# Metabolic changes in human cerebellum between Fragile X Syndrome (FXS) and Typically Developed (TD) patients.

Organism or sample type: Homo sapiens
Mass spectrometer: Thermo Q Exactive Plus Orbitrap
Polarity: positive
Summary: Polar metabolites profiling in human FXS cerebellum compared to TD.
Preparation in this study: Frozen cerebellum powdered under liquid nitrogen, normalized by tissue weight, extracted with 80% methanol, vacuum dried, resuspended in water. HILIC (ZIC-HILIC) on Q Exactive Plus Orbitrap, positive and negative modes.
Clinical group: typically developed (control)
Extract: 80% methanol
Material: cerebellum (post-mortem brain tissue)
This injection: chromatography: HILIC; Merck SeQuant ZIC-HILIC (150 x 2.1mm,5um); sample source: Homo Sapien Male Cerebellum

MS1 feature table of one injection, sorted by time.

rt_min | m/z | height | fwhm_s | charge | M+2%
4.86 | 387.085 | 8.0e4 | 10 | - | -
4.86 | 212.105 | 7.8e4 | 23 | - | -
4.86 | 193.095 | 7.1e4 | 10 | - | -
4.86 | 409.066 | 7.0e4 | 10 | - | -
4.86 | 445.165 | 6.9e4 | 9 | - | -
4.86 | 134.081 | 6.3e4 | 10 | - | -
4.86 | 219.043 | 4.9e4 | 10 | - | -
4.86 | 133.097 | 4.2e4 | 70 | - | -
4.86 | 128.071 | 4.2e4 | 81 | - | -
4.86 | 217.027 | 3.7e4 | 7 | - | -
4.86 | 121.065 | 3.3e4 | 10 | - | -
4.86 | 105.070 | 3.3e4 | 9 | - | -
4.86 | 213.087 | 2.9e4 | 9 | - | -
4.86 | 343.188 | 2.6e4 | 9 | - | -
4.88 | 175.108 | 2.1e5 | 16 | - | -
4.88 | 144.081 | 1.8e5 | 12 | - | -
4.88 | 257.153 | 1.2e5 | 16 | - | -
4.88 | 255.145 | 1.0e5 | 15 | - | -
4.88 | 207.113 | 8.5e4 | 12 | - | -
4.88 | 98.072 | 4.0e4 | 52 | - | -
4.88 | 156.077 | 3.6e4 | 31 | - | -
4.88 | 127.123 | 3.2e4 | 6 | - | -
4.88 | 753.517 | 3.1e4 | 44 | - | -
4.88 | 108.045 | 3.1e4 | 9 | - | -
4.91 | 200.128 | 1.5e5 | 17 | - | -
4.91 | 158.118 | 7.3e4 | 16 | - | -
4.91 | 212.081 | 4.0e4 | 15 | - | -
4.91 | 300.195 | 3.5e4 | 7 | - | -
4.91 | 200.237 | 3.2e4 | 7 | - | -
4.91 | 405.180 | 2.7e4 | 9 | - | -
4.91 | 512.416 | 2.7e4 | 15 | - | -
4.93 | 416.212 | 9.0e4 | 31 | - | -
4.93 | 180.033 | 8.0e4 | 12 | - | -
4.93 | 340.267 | 4.4e4 | 64 | - | -
4.93 | 192.102 | 4.3e4 | 22 | - | -
4.93 | 389.726 | 2.9e4 | 10 | - | -
4.93 | 278.248 | 2.7e4 | 9 | - | -
4.93 | 666.638 | 2.7e4 | 9 | - | -
4.93 | 182.009 | 2.6e4 | 50 | - | -
4.93 | 159.987 | 2.0e4 | 7 | - | -
4.96 | 302.125 | 1.6e5 | 10 | - | -
4.96 | 158.081 | 1.4e5 | 17 | - | -
4.96 | 113.104 | 3.0e4 | 10 | - | -
4.96 | 489.361 | 2.2e4 | 12 | - | -
4.98 | 126.066 | 1.5e5 | 12 | - | -
4.98 | 276.180 | 4.8e4 | 13 | - | -
4.98 | 281.113 | 4.5e4 | 13 | - | -
4.98 | 380.336 | 3.6e4 | 19 | - | -
4.98 | 199.011 | 2.6e4 | 66 | - | -
4.98 | 234.185 | 2.5e4 | 9 | - | -
5.03 | 126.103 | 2.5e4 | 30 | - | -
5.05 | 128.954 | 5.5e4 | 17 | - | -
5.05 | 140.107 | 4.2e4 | 20 | - | -
5.08 | 208.064 | 1.7e5 | 17 | - | -
5.08 | 113.106 | 8.2e4 | 9 | - | -
5.08 | 182.095 | 7.2e4 | 13 | - | -
5.08 | 94.040 | 6.4e4 | 13 | - | -
5.08 | 129.066 | 4.1e4 | 103 | - | -
5.08 | 97.085 | 3.5e4 | 16 | - | -
5.08 | 231.134 | 2.9e4 | 10 | - | -
5.10 | 181.010 | 2.0e5 | 16 | - | -
5.10 | 183.101 | 2.0e5 | 14 | - | -
5.10 | 98.097 | 1.8e5 | 33 | - | -
5.10 | 160.025 | 1.2e5 | 16 | - | -
5.10 | 251.992 | 1.1e5 | 13 | - | -
5.10 | 275.018 | 8.9e4 | 10 | - | -
5.10 | 156.150 | 4.5e4 | 70 | - | -
5.12 | 176.005 | 2.2e5 | 19 | - | -
5.12 | 200.054 | 2.1e5 | 17 | - | -
5.12 | 311.040 | 1.9e5 | 14 | - | -
5.12 | 225.146 | 1.5e5 | 19 | - | -
5.12 | 224.114 | 1.1e5 | 14 | - | -
5.12 | 154.072 | 5.3e4 | 10 | - | -
5.12 | 120.066 | 4.4e4 | 38 | - | -
5.12 | 206.067 | 4.1e4 | 10 | - | -
5.12 | 174.112 | 3.9e4 | 17 | - | -
5.12 | 180.102 | 3.7e4 | 28 | - | -
5.12 | 120.102 | 3.1e4 | 46 | - | -
5.12 | 97.027 | 2.5e4 | 12 | - | -
5.15 | 137.056 | 1.7e5 | 13 | - | -
5.15 | 137.060 | 1.7e5 | 13 | - | -
5.15 | 196.984 | 1.1e5 | 13 | - | -
5.15 | 124.087 | 5.1e4 | 41 | - | -
5.15 | 134.118 | 4.1e4 | 84 | - | -
5.15 | 172.112 | 4.0e4 | 48 | - | -
5.15 | 227.139 | 2.5e4 | 14 | - | -
5.17 | 136.995 | 1.6e5 | 16 | - | -
5.17 | 129.139 | 8.8e4 | 33 | - | -
5.17 | 236.150 | 8.4e4 | 16 | - | -
5.17 | 134.081 | 6.1e4 | 19 | - | -
5.17 | 134.063 | 5.1e4 | 13 | - | -
5.17 | 93.041 | 3.9e4 | 28 | - | -
5.20 | 152.071 | 1.2e5 | 17 | - | -
5.20 | 283.140 | 1.2e5 | 12 | - | -
5.20 | 240.109 | 8.2e4 | 20 | - | -
5.20 | 175.999 | 5.0e4 | 17 | - | -
5.20 | 265.104 | 3.2e4 | 9 | - | -
5.22 | 127.123 | 4.4e4 | 23 | - | -
5.22 | 125.082 | 3.0e4 | 6 | - | -
5.24 | 178.086 | 4.4e4 | 6 | - | -
